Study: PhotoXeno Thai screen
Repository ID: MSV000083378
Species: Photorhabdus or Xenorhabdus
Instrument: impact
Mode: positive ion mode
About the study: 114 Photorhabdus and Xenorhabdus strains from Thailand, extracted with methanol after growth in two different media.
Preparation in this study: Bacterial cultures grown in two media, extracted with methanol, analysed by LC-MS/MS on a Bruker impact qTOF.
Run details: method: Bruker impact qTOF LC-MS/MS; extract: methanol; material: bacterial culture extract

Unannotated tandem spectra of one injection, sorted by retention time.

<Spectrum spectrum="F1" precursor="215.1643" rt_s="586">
<mass_to_charge>96.0422 98.0467 98.0585 99.0662 100.0370 101.0171 102.0363 105.0687 106.0722 110.9750 113.0671 114.0875 115.9632 120.9643 122.9032 130.0652 130.9643 130.9987 135.9691 138.1263 143.0809 149.0132 154.0717 157.0914 168.0803 183.1501 191.0505 213.0663</mass_to_charge>
<relInt>18 14 41 17 13 20 12 100 24 21 12 19 15 14 13 19 13 21 17 15 15 15 26 14 14 29 13 20</relInt>
</Spectrum>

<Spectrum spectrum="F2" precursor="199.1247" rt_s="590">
<mass_to_charge>98.0583 102.0899 105.0696 106.9916 111.0822 113.0682 114.9711 116.9734 120.9395 123.0895 124.1118 126.9548 127.0511 128.9520 129.9527 138.9498 139.0021 141.1395 145.0634 149.1031 153.0660 154.0745 156.0754 163.0000 169.1328 170.1346 171.0893 197.1258</mass_to_charge>
<relInt>100 45 19 28 17 23 25 26 14 15 28 15 15 19 13 15 12 21 13 18 15 36 14 16 57 15 12 32</relInt>
</Spectrum>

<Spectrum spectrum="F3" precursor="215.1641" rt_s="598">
<mass_to_charge>98.0601 99.0437 101.9496 103.0524 105.0686 112.1091 113.0688 114.0047 118.9631 126.0480 126.9603 128.0618 130.9558 131.0929 132.0771 133.9287 138.9496 144.0790 144.9176 153.0670 154.0741 156.0162 158.0151 158.0596 170.0402 209.1392 211.1432 212.1421</mass_to_charge>
<relInt>31 14 20 15 100 14 13 11 10 10 10 34 10 12 16 12 12 16 12 14 23 12 11 13 13 11 43 15</relInt>
</Spectrum>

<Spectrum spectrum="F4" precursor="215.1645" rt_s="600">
<mass_to_charge>98.0588 99.0605 100.9537 101.0610 102.0132 103.0546 103.9679 104.0649 105.0674 114.0897 115.0913 117.9594 118.0337 129.0672 131.0486 131.9318 138.1234 140.1413 141.0679 152.1164 154.0752 155.1504 162.0160 166.0658 167.0593 178.1308 200.0806 211.1415</mass_to_charge>
<relInt>35 16 14 12 12 25 14 13 100 30 11 15 11 13 19 25 14 11 14 12 16 14 13 14 17 15 14 26</relInt>
</Spectrum>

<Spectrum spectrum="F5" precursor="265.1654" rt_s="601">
<mass_to_charge>96.0817 105.0683 106.0036 107.0840 112.9257 117.0560 124.0162 126.9744 128.0595 129.0690 131.0030 132.0038 133.9666 141.9653 142.9398 152.0703 155.0733 156.0808 157.0839 164.9906 183.0910 184.0939 207.0320 221.1164 225.0938 261.1383 262.1424 263.1196</mass_to_charge>
<relInt>16 78 46 17 17 30 23 17 22 34 17 32 16 16 20 18 45 33 25 17 100 41 16 16 19 62 25 17</relInt>
</Spectrum>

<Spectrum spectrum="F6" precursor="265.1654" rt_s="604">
<mass_to_charge>96.0449 98.9838 103.0532 105.0702 111.0798 116.9736 118.9611 120.9113 128.0587 128.9495 129.0668 133.0982 152.0709 153.9900 154.0646 154.0828 156.0818 157.0821 182.0824 183.0910 184.0944 185.1001 199.1311 201.0356 247.1037 261.1419 262.1369 263.2722</mass_to_charge>
<relInt>14 49 20 22 17 27 15 15 22 16 44 14 16 21 16 14 39 17 19 100 53 18 16 14 14 15 39 14</relInt>
</Spectrum>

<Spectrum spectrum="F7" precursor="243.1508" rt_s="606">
<mass_to_charge>98.0596 103.0531 105.0447 105.0688 106.0719 120.0796 122.0970</mass_to_charge>
<relInt>4 12 2 100 10 4 4</relInt>
</Spectrum>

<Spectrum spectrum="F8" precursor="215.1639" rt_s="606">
<mass_to_charge>98.0579 99.0430 103.0518 105.0680 106.0609 114.0897 115.0523 118.0265 119.0857 120.0783 122.0948 126.9648 131.0000 133.9673 138.1249 147.0023 150.0436 151.0527 155.0843 155.1541 159.0114 160.0783 191.0853 192.0949 192.9752 196.9751 198.9344 199.9999</mass_to_charge>
<relInt>47 21 45 100 16 28 15 25 25 20 25 28 15 28 18 22 17 20 19 16 16 16 15 16 20 26 16 16</relInt>
</Spectrum>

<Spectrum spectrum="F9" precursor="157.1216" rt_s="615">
<mass_to_charge>97.0211 100.9425 105.0436 106.9907 113.0700 115.0523 115.9618 116.0571 116.9714 116.9862 117.0537 117.0677 117.9323 118.0663 120.0117 126.0078 128.0609 128.9852 129.0544 130.0768 131.0578 140.0274 142.0658 143.0744 144.0624 144.0809 145.0798 155.0763</mass_to_charge>
<relInt>38 17 13 62 16 73 21 16 23 20 22 88 23 20 48 21 29 27 21 54 39 16 20 28 32 100 18 56</relInt>
</Spectrum>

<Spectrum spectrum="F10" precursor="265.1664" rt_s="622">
<mass_to_charge>97.9103 97.9671 98.9598 105.0690 106.0168 113.9629 116.9849 124.0151 128.0633 129.0683 132.0000 133.9696 134.0341 137.8936 140.9973 144.9854 146.0654 150.1264 156.0806 156.1091 157.0816 159.0006 177.9975 183.0923 184.0944 240.9639 261.1379 262.1443</mass_to_charge>
<relInt>24 19 20 100 19 17 19 18 52 38 20 18 30 19 19 17 20 25 29 21 34 22 19 94 43 18 36 21</relInt>
</Spectrum>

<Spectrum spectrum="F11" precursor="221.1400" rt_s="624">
<mass_to_charge>95.0476 96.9377 101.9489 103.0540 105.0685 107.0456 107.0814 109.9697 110.0991 111.1165 116.9294 117.0714 120.0792 124.9640 127.0619 127.9788 130.9991 136.0369 138.9769 144.0762 146.0624 146.9211 149.0101 151.1267 175.1206 189.0726 190.9980 191.0726</mass_to_charge>
<relInt>8 12 12 10 100 15 7 7 9 9 8 8 10 9 12 8 7 13 7 15 9 7 6 6 10 9 8 10</relInt>
</Spectrum>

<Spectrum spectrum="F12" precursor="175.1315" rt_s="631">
<mass_to_charge>95.0842 104.0309 106.0622 107.0478 110.0957 115.0246 115.0538 117.0691 117.9522 119.9743 120.9517 123.0892 124.0075 127.0493 128.0591 130.0652 131.0008 132.0430 132.9583 133.0731 133.9641 134.8524 137.9228 138.9646 143.0706 148.1155 148.9452 159.0774</mass_to_charge>
<relInt>28 30 100 51 31 31 26 92 44 36 30 48 77 39 59 57 34 26 38 46 44 46 48 43 62 44 26 34</relInt>
</Spectrum>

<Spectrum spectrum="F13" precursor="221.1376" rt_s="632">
<mass_to_charge>96.9390 97.9377 103.0517 105.0689 106.0714 111.0571 116.9714 118.0383 118.0596 123.1181 129.9654 132.0553 133.0985 134.0159 135.0895 137.9666 138.9626 151.0785 155.0600 157.9566 160.9101 161.0931 164.9663 168.9167 174.0764 176.0840 178.1355 201.1042</mass_to_charge>
<relInt>10 7 15 100 17 6 7 8 6 9 7 6 9 9 10 11 8 6 6 10 7 8 10 6 7 8 8 11</relInt>
</Spectrum>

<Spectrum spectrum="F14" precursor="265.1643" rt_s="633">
<mass_to_charge>95.0849 98.9728 105.0438 105.0691 107.0839 115.0506 124.1135 126.9674 128.0623 129.0672 134.9644 135.0305 135.0418 139.9872 144.9527 151.9771 156.0814 159.0103 162.1333 164.9785 174.8988 175.9873 183.0919 184.0950 185.0996 194.0239 261.1359 262.1414</mass_to_charge>
<relInt>26 27 26 44 20 19 17 25 26 25 19 22 18 19 18 19 55 22 23 21 20 21 100 27 19 23 59 41</relInt>
</Spectrum>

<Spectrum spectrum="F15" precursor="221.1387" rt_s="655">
<mass_to_charge>97.9424 104.0158 105.0689 106.0778 108.0529 112.9624 115.9611 118.0126 119.9644 120.0787 121.0573 122.0559 124.9871 132.9583 137.0068 149.0005 161.0301 161.0955 165.9743 167.0599 169.9377 174.0913 176.0005 178.0627 181.0909 189.0659 190.9987 219.1617</mass_to_charge>
<relInt>8 10 100 11 15 15 11 8 16 8 12 15 8 11 18 10 13 14 9 10 21 9 12 8 11 10 8 10</relInt>
</Spectrum>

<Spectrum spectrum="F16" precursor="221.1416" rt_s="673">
<mass_to_charge>95.0822 99.0785 103.0511 105.0697 106.0393 106.0705 108.0901 109.0616 112.9236 117.0547 118.9672 119.0920 130.0338 132.1718 134.9571 135.0385 137.0075 137.0951 142.0162 144.0829 146.0608 151.1105 153.0885 155.9729 158.8899</mass_to_charge>
<relInt>18 16 23 100 8 9 18 12 8 9 6 20 10 5 13 10 14 8 9 8 26 12 12 14 9</relInt>
</Spectrum>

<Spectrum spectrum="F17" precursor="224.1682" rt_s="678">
<mass_to_charge>95.1015 96.0776 96.9369 97.9888 98.9464 103.0523 105.0338 105.0691 106.0726 107.0555 118.0664 118.9462 119.9521 123.9668 126.9658 127.9494 137.0939 137.9611 142.0449 158.9627 159.0928 163.0979 165.0569 169.0323 190.8248 207.0227 208.0286 210.9708</mass_to_charge>
<relInt>25 20 26 32 18 24 15 100 24 25 24 19 22 15 23 23 34 34 28 16 18 26 24 23 15 35 16 18</relInt>
</Spectrum>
